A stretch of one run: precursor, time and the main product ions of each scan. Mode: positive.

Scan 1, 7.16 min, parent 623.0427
vs >70%: 540.0073
s 30-70%: 477.9871
m 10-30%: 393.9680; 413.9773; 455.9842; 475.9937; 558.0169
w <10%: 289.9417; 331.9525; 351.9586; 415.9721; 541.0120; 621.4078

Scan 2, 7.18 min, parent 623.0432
vs >70%: 540.0065
s 30-70%: 477.9895
m 10-30%: 289.9409; 331.9515; 393.9692; 413.9771; 415.9731; 455.9839; 457.9730; 475.9945; 541.0073; 558.0189
w <10%: 184.0692; 290.9244; 329.9554; 351.9591; 352.9431; 559.0163

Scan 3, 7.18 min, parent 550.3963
vs >70%: 184.0717
s 30-70%: 104.1050
m 10-30%: 185.0737; 550.3887
w <10%: 86.0950; 105.1089; 124.9980; 161.9633; 367.3188; 429.9724; 461.2272; 532.3801

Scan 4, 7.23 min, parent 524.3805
vs >70%: 184.0706
s 30-70%: 104.1058
m 10-30%: 86.0957
w <10%: 69.0682; 124.9996; 185.0758; 262.9183; 337.1931; 385.8041; 468.1853; 506.3633

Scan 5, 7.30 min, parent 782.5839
vs >70%: 184.0715
m 10-30%: 146.9794; 599.5027; 723.4886
w <10%: 86.0954; 135.0002; 185.0740; 577.5258; 578.5175; 598.5622; 600.5030; 724.5013; 780.5573

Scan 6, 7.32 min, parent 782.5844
vs >70%: 184.0715
m 10-30%: 146.9806; 599.4932
w <10%: 86.0946; 185.0733; 577.5217; 600.5055; 723.4927; 724.5027; 780.5592

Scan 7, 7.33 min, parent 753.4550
vs >70%: 184.0719
w <10%: 86.0941; 279.1218; 416.3006; 573.4760

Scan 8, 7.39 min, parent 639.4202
vs >70%: 184.0695; 297.1655; 328.6999; 365.2351
s 30-70%: 343.2476; 498.3418

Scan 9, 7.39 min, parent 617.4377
vs >70%: 257.1725; 343.2456; 513.3401
s 30-70%: 171.1007; 514.3436; 540.0036
m 10-30%: 125.0939; 189.1102; 221.1498; 239.1671; 258.1739; 427.2692; 475.9901; 477.9899; 558.0207; 599.4136
w <10%: 69.0698; 97.1023; 143.1074; 172.1035; 240.1663; 344.2500; 395.9637; 409.2684; 415.9753; 428.2795; 515.3548; 600.4182

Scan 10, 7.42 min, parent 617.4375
vs >70%: 171.0995; 257.1720; 343.2454; 513.3423; 540.0060
s 30-70%: 427.2664; 477.9854
m 10-30%: 125.0935; 189.1069; 221.1521; 239.1626; 258.1771; 344.2523; 393.9677; 475.9920; 514.3469; 558.0182; 599.4136; 600.4180
w <10%: 97.1035; 153.0884; 186.9708; 190.1113; 245.9376; 415.9696; 428.2688; 455.9817; 601.4250

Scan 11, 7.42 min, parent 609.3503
vs >70%: 606.3859
s 30-70%: 133.0859; 200.9526; 606.8926
m 10-30%: 184.0684; 250.1089

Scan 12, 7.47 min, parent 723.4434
vs >70%: 184.0720; 721.5132
s 30-70%: 147.0999; 460.8636
m 10-30%: 388.2712

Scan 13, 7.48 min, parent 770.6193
vs >70%: 184.0699
m 10-30%: 767.4569; 768.4587
w <10%: 158.9648; 216.9217; 708.5281

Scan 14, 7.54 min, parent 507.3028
vs >70%: 339.2479; 445.2832
s 30-70%: 361.0085

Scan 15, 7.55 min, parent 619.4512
vs >70%: 540.0057
s 30-70%: 477.9882
m 10-30%: 393.9734; 415.9712; 455.9883; 475.9973; 541.0085; 558.0195
w <10%: 125.9892; 131.0015; 248.9821; 269.9335; 289.9445; 309.9472; 331.9507; 351.9575; 352.9439; 353.9519; 354.9284; 373.9605; 396.9461; 413.9765; 416.9531; 456.9922; 477.0113; 478.9893; 496.0040; 602.0242

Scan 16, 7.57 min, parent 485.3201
vs >70%: 171.1026
s 30-70%: 69.0705; 97.1008; 107.0825; 125.0949; 143.0675; 161.1311; 163.0670; 189.1057; 211.1280; 257.1714; 319.1953
m 10-30%: 229.1468

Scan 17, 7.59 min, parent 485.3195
vs >70%: 171.1008; 229.1416; 257.1764
s 30-70%: 69.0694; 97.1017; 98.1022; 121.0967; 125.0920; 133.0971; 153.0910; 161.1303; 172.1025; 189.1077; 239.1599; 240.1657; 319.2602; 427.2664
m 10-30%: 321.2169

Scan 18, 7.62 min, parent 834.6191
vs >70%: 184.0717
m 10-30%: 86.0957; 776.5949
w <10%: 146.9790; 185.0745; 487.3706; 504.3527; 552.2503; 577.5273; 578.2574; 580.2689; 620.6772; 648.5641; 651.5342; 690.7667; 773.5036; 778.5351; 831.5560; 832.5495

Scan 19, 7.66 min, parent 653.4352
vs >70%: 184.0704
s 30-70%: 197.0797
m 10-30%: 429.2589

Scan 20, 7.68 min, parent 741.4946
vs >70%: 184.0719
m 10-30%: 171.1002; 257.1761; 599.5032; 600.5093
w <10%: 153.0871; 185.0757; 189.1125; 221.1558; 229.1464; 239.1626; 282.2772; 297.2032; 313.2739; 314.2799; 373.2218; 427.2658; 467.3062; 473.0380; 514.3441; 601.5234; 683.4272; 739.4218

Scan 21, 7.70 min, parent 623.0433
vs >70%: 540.0054
s 30-70%: 477.9901; 558.0190
m 10-30%: 393.9691; 415.9714; 455.9892; 475.9944; 541.0072
w <10%: 125.9901; 186.9623; 291.9372; 329.9614; 331.9508; 333.9485; 413.9799; 478.9896

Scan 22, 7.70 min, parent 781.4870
vs >70%: 184.0719
m 10-30%: 146.9797; 723.4930
w <10%: 86.0967; 185.0753; 577.5197; 578.5211; 598.5504; 599.5070; 600.5075; 724.5002

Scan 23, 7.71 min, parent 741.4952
vs >70%: 184.0714
s 30-70%: 599.5051
m 10-30%: 313.2756; 600.5082
w <10%: 171.1021; 189.1094; 257.1691; 409.2571; 665.4499

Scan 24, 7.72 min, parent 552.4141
vs >70%: 184.0727
s 30-70%: 104.1068
m 10-30%: 86.0957
w <10%: 64.9816; 124.9957; 185.0738; 186.0788; 258.1088; 369.3403; 550.6224

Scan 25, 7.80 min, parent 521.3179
vs >70%: 184.0740
s 30-70%: 262.9286; 519.2582

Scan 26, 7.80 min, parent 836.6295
vs >70%: 184.0711
m 10-30%: 146.9788; 834.5810; 836.6218
w <10%: 104.1068; 475.3149; 502.3335; 504.3446; 526.3201; 650.5845; 651.5399; 651.6061; 766.5770; 773.5040; 774.6053; 775.5296; 775.5836; 776.5936; 782.5623; 798.5332; 833.6086; 833.6506; 834.6647

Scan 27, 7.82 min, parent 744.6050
vs >70%: 184.0716
m 10-30%: 185.0753; 364.2566; 385.2751
w <10%: 79.0950; 133.0829; 145.1046; 279.2632; 386.2712; 600.5082; 601.5114

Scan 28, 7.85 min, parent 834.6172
vs >70%: 184.0712
w <10%: 86.0957; 146.9788; 185.0749; 478.3188; 578.2636; 649.5161; 651.5433; 652.5134; 746.8997; 773.5156; 774.5649; 775.5167; 776.5256; 778.6111; 781.6259; 782.5770; 830.5671; 832.5908

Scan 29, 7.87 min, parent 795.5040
vs >70%: 184.0718
m 10-30%: 792.5936
w <10%: 133.0838; 185.0716; 191.1303; 219.0435; 353.2659; 599.4944; 602.5998; 672.9575; 782.5655; 783.5706; 792.4871

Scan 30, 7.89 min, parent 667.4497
vs >70%: 667.4434
m 10-30%: 184.0729; 664.4466
w <10%: 417.2457; 473.2110

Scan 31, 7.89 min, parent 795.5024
vs >70%: 184.0722
m 10-30%: 185.0729
w <10%: 146.9799; 262.9203; 559.2646; 734.5141; 792.4879; 793.5792

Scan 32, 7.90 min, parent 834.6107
vs >70%: 184.0706
m 10-30%: 146.9822; 185.0749; 832.5794
w <10%: 478.3321; 504.3524; 649.5138; 651.5190; 652.5281; 772.5695; 773.5278; 774.5191; 774.5852; 775.5204; 778.6059; 782.5723; 802.0798; 830.5521

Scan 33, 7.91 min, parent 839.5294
vs >70%: 184.0716
s 30-70%: 782.5616
m 10-30%: 723.4999; 783.5757; 837.6860
w <10%: 86.0967; 123.0438; 124.9998; 146.9814; 185.0771; 599.5095; 652.5900; 722.5350; 724.4948; 778.6027; 779.6247; 781.6149; 784.5759; 835.6104; 836.6108; 837.6349

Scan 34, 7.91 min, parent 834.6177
vs >70%: 184.0720
m 10-30%: 651.5315
w <10%: 103.0624; 185.0763; 502.3256; 504.3492; 649.5293; 650.5791; 652.5361; 654.6260; 766.5656; 773.5031; 775.5150; 776.5759; 778.6125; 782.5531; 830.5664; 831.6693; 832.5950

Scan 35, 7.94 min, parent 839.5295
vs >70%: 184.0713
s 30-70%: 782.5613
m 10-30%: 146.9793; 783.5874; 836.6141
w <10%: 191.1241; 478.3334; 562.9084; 580.2689; 654.6143; 655.6130; 711.4108; 723.4819; 777.5934; 784.5865; 836.5111; 837.6810

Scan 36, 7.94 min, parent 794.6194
vs >70%: 184.0706
m 10-30%: 146.9808; 185.0755
w <10%: 535.2277; 724.4918; 733.5223; 735.5044; 782.6122; 792.4769; 792.6022; 794.6138

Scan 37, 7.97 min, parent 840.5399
vs >70%: 184.0710
s 30-70%: 782.5733
m 10-30%: 133.0850; 185.0781; 723.4948; 778.6245; 783.5748; 836.6180
w <10%: 125.0014; 480.3422; 504.3482; 577.5180; 599.5114; 784.5814; 808.6228; 837.5827; 837.6292; 838.6147

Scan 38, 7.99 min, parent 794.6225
vs >70%: 184.0706
m 10-30%: 146.9784; 185.0720
w <10%: 124.9972; 207.1049; 467.1344; 502.3647; 504.3511; 733.5153; 737.5308; 782.5686; 783.5712

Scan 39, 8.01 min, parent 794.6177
vs >70%: 184.0704
m 10-30%: 185.0724; 792.5905
w <10%: 148.1914; 336.1863; 460.2372; 519.2889; 734.5168; 735.5230; 737.5217; 782.5656; 783.5696; 792.4852

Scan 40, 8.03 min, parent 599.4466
vs >70%: 337.2035
s 30-70%: 319.1926; 338.2058
m 10-30%: 320.1951; 596.3843
w <10%: 89.0582; 213.1213; 321.2013

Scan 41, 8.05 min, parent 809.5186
vs >70%: 184.0716
w <10%: 86.0952; 146.9797; 185.0734; 603.5359; 625.5166; 626.5179; 749.5129; 750.5176

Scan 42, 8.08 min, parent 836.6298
vs >70%: 184.0708
m 10-30%: 725.5544; 782.5642; 833.6537; 834.5930
w <10%: 86.0944; 146.9791; 185.0712; 253.1196; 542.4915; 578.2656; 583.2587; 599.4967; 626.5375; 650.5427; 650.5795; 651.5351; 666.4714; 723.4940; 724.5007; 775.5171; 775.5894; 776.5321; 778.6104; 779.6046; 781.6364; 783.5779; 832.5874

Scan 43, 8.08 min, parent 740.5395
vs >70%: 184.0721
m 10-30%: 86.0942; 599.5010
w <10%: 131.0671; 185.0730; 241.2514; 313.2715; 314.9647; 361.2814; 432.8513; 469.3177; 600.5135; 601.5237; 725.5546

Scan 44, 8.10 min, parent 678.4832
vs >70%: 184.0723
m 10-30%: 185.0773
w <10%: 89.0567; 417.2477

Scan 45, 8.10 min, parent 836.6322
vs >70%: 184.0722
m 10-30%: 782.5629; 834.6030; 836.6238
w <10%: 86.0953; 123.0902; 133.0871; 146.9788; 185.0731; 552.2460; 650.5745; 651.5292; 654.6382; 667.5222; 725.5594; 774.5290; 774.5750; 775.5235; 775.5810; 776.5189; 776.5938; 777.5980; 778.6151; 779.6096; 783.5807; 832.5746; 833.6456; 834.5007

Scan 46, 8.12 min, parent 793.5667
vs >70%: 184.0708
m 10-30%: 725.5526; 726.5586
w <10%: 133.0833; 134.0880; 146.9785; 185.0732; 186.0788; 200.9526; 523.2932; 542.5012; 543.4945; 666.4857; 667.4846; 733.5090; 734.5266; 749.5088; 782.5633; 789.6163; 790.5349

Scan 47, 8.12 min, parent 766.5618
vs >70%: 184.0720
s 30-70%: 762.5976; 763.5905
m 10-30%: 185.0754; 186.0755; 625.5190; 626.5166; 725.5728; 726.5747; 764.5828
w <10%: 89.0605; 103.0731; 133.0806; 147.1003; 159.1355; 161.1171; 189.1466; 249.1689; 621.9433; 666.4832; 707.5029; 764.0668

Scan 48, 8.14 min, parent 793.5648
vs >70%: 184.0716
m 10-30%: 666.4844; 725.5558
w <10%: 89.0587; 125.0009; 155.0083; 185.0729; 186.0764; 521.2650; 542.4873; 555.3606; 667.4932; 723.4950; 726.5572; 727.5651; 734.5253; 789.6114; 793.5640

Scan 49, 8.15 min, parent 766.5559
vs >70%: 184.0716
m 10-30%: 185.0743; 625.5164
w <10%: 86.0952; 147.1008; 159.1386; 177.1120; 186.0795; 203.1758; 279.2636; 339.2841; 542.4974; 626.5214; 627.5205; 666.4818; 667.4892; 707.4838; 725.5578; 726.5655; 727.4683; 727.5645; 762.5999; 764.5804

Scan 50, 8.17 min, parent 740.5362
vs >70%: 184.0707
m 10-30%: 599.5070; 600.5005
w <10%: 109.0992; 191.1278; 203.1717; 237.1607; 313.2703; 486.0387; 602.3826; 666.4652; 737.4482; 738.4588

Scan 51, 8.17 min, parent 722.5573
vs >70%: 666.4833
s 30-70%: 667.4812
m 10-30%: 542.4869; 543.4937
w <10%: 86.0934; 133.0827; 184.0730; 185.0718; 192.1273; 317.1961; 484.0396; 719.5796; 720.4822; 720.5781

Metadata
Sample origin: Homo sapiens
Acquired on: maXis
Preparation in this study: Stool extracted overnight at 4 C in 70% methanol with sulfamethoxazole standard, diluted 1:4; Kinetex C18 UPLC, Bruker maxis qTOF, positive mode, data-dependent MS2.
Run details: clinical group: inflammatory bowel disease; material: blood serum
Title: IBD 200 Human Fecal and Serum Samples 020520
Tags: human, fecal, IBD
